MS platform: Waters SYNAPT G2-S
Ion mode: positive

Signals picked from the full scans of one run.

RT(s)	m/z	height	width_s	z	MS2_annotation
416	175.148	3.6e3	17	-
416	189.164	3.3e3	37	-
421	209.117	2.4e5	17	-
421	251.128	1.8e4	17	-
421	261.110	1.4e4	17	-
421	485.235	1.3e4	17	-
421	369.152	1.3e4	12	-
421	435.199	6.4e3	25	-
421	651.370	3.7e3	25	-
425	328.248	1.9e5	17	1
425	489.245	8.2e4	17	-
425	255.211	7.1e4	17	-	C19H27+
425	437.214	3.6e4	17	1
425	479.224	1.6e4	17	-
425	273.221	1.6e4	29	-
425	340.248	1.3e4	17	-
425	413.178	9.5e3	17	-
425	523.250	6.5e3	20	-
425	203.180	5.7e3	17	-
425	199.148	5.0e3	24	-
425	215.180	4.8e3	17	-
425	491.254	3.7e3	24	-
425	173.133	3.4e3	75	-
433	414.300	3.5e4	17	-
433	519.253	6.0e3	20	-
437	355.263	3.7e4	15	-
437	493.272	4.4e3	20	-
441	185.096	4.6e4	17	-
441	342.264	3.1e4	17	1
441	513.266	1.5e4	12	-
441	231.101	7.8e3	20	-
441	443.225	7.7e3	12	-
441	279.232	4.9e3	12	-
445	271.188	4.8e3	12	-
450	288.290	4.3e4	12	-
450	416.315	1.1e4	21	-
450	419.203	3.4e3	16	-
453	368.279	1.6e4	15	-
453	405.224	5.6e3	12	-
458	449.250	1.2e4	15	1
458	493.276	4.2e3	15	-
461	209.117	2.2e5	20	-
469	139.988	6.0e3	132	-
478	316.321	2.7e4	16	-
478	268.264	1.1e4	16	-
481	285.204	1.1e4	16	-
481	258.279	6.9e3	28	-
493	359.240	4.1e4	12	-
497	241.177	8.6e3	13	-
505	402.357	3.7e3	13	-
521	365.136	3.0e4	15	1
521	381.109	3.6e3	20	-
521	100.957	3.3e3	132	-
525	313.234	1.0e4	16	-
525	269.209	7.5e3	16	-
545	283.224	9.8e3	17	-
545	327.251	5.1e3	20	-
545	228.232	5.0e3	17	-
549	375.250	1.6e4	15	1
549	419.276	1.4e4	15	-
549	463.301	1.4e4	15	-
549	331.224	1.3e4	15	-
549	507.327	1.1e4	15	-
553	350.266	8.5e3	20	-
557	311.126	3.4e3	17	-
565	341.266	3.7e4	17	1
565	297.240	2.8e4	20	1
565	385.292	2.2e4	17	-
565	429.317	1.1e4	17	-
577	311.256	6.8e4	15	1
577	355.282	2.1e4	15	1
577	256.263	8.0e3	15	-
577	327.230	6.7e3	20	-
577	144.102	4.5e3	124	1
577	371.256	3.6e3	20	-
582	399.308	8.8e3	12	-
582	282.279	6.7e3	17	-
582	443.334	4.4e3	17	-
585	170.097	6.3e3	244	-
585	282.222	3.3e3	28	-
590	325.271	1.6e4	16	-
598	369.297	1.3e4	15	1
598	413.323	1.2e4	15	-
598	457.349	6.6e3	15	-
626	217.105	4.4e3	249	-
630	338.285	5.4e3	16	1
633	173.079	3.7e3	248	-
633	413.266	3.3e3	23	1
638	393.297	5.4e3	28	-
638	229.141	4.1e3	239	-
666	610.183	1.0e4	16	1
666	631.112	4.5e3	16	-
666	632.114	3.5e3	16	-
694	701.407	5.4e3	13	1
694	685.435	4.2e3	16	-
769	557.094	1.8e4	16	1
769	536.164	1.1e4	16	-
789	124.087	1.7e4	224	1
794	103.956	6.9e3	176	-
794	102.128	4.6e3	15	-
794	144.982	4.6e3	73	-
794	105.954	3.5e3	33	-
797	242.926	1.4e4	24	-
797	274.873	3.9e3	15	-
797	582.862	3.9e3	17	-
797	371.163	3.8e3	15	-
797	165.114	3.3e3	28	-
801	230.141	9.9e3	15	-
801	158.964	5.7e3	32	-
801	194.118	4.6e3	17	-
806	139.988	7.5e4	17	-
809	184.885	4.9e3	12	-
818	113.964	2.0e4	39	-
818	141.959	7.1e3	39	-
826	137.988	2.0e4	36	1
826	142.966	3.5e3	36	-
829	126.972	5.4e3	36	-
829	117.935	3.6e3	44	-
834	112.956	3.7e3	47	-
